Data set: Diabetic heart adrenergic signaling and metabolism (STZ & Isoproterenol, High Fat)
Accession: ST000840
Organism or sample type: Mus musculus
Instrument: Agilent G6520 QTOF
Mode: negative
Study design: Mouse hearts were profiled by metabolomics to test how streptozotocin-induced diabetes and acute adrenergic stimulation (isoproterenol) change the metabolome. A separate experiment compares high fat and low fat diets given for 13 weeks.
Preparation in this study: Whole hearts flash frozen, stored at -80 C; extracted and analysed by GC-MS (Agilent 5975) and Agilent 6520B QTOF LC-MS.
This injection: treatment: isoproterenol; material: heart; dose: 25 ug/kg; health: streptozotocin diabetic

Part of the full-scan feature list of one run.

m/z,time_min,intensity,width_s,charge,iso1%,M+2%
599.056,9.46,2.8e3,16,-,-,-
765.106,9.46,2.3e3,15,-,-,-
817.238,9.46,2.0e3,13,-,-,-
687.101,9.46,1.5e3,11,-,-,-
802.009,9.46,1.1e3,16,-,-,-
726.518,9.46,8.8e2,39,-,-,-
409.957,9.47,2.5e3,21,-,-,-
709.145,9.47,2.1e3,15,-,-,-
172.051,9.47,1.9e3,16,-,-,-
729.128,9.47,1.8e3,17,-,-,-
912.099,9.47,1.6e3,13,-,-,-
767.098,9.47,1.5e3,16,-,-,-
309.054,9.47,1.3e3,28,-,-,-
488.968,9.47,1.3e3,8,-,-,-
856.137,9.47,1.3e3,19,-,-,-
818.185,9.47,1.2e3,9,-,-,-
417.071,9.47,1.0e3,8,-,-,-
693.154,9.47,1.0e3,16,-,-,-
467.912,9.47,9.8e2,28,-,-,-
442.115,9.47,9.4e2,49,-,-,-
598.050,9.47,9.3e2,8,-,-,-
876.146,9.47,8.5e2,10,-,-,-
561.083,9.49,3.8e3,16,-,-,-
578.003,9.49,2.4e3,22,-,-,-
260.966,9.49,1.9e3,23,-,-,-
263.014,9.49,1.6e3,13,-,-,-
196.059,9.49,1.6e3,14,-,-,-
486.970,9.49,1.3e3,19,-,-,-
877.185,9.49,8.8e2,10,-,-,-
394.044,9.49,8.7e2,9,-,-,-
823.066,9.49,8.7e2,14,-,-,-
526.110,9.49,8.3e2,16,-,-,-
431.009,9.51,3.8e3,16,1,16,-
547.083,9.51,2.2e3,20,-,-,-
395.090,9.51,2.0e3,16,-,-,-
563.084,9.51,1.5e3,15,-,-,-
930.530,9.51,1.1e3,27,-,-,-
621.037,9.51,9.2e2,13,-,-,-
574.471,9.51,9.1e2,61,-,-,-
915.519,9.51,8.5e2,26,-,-,-
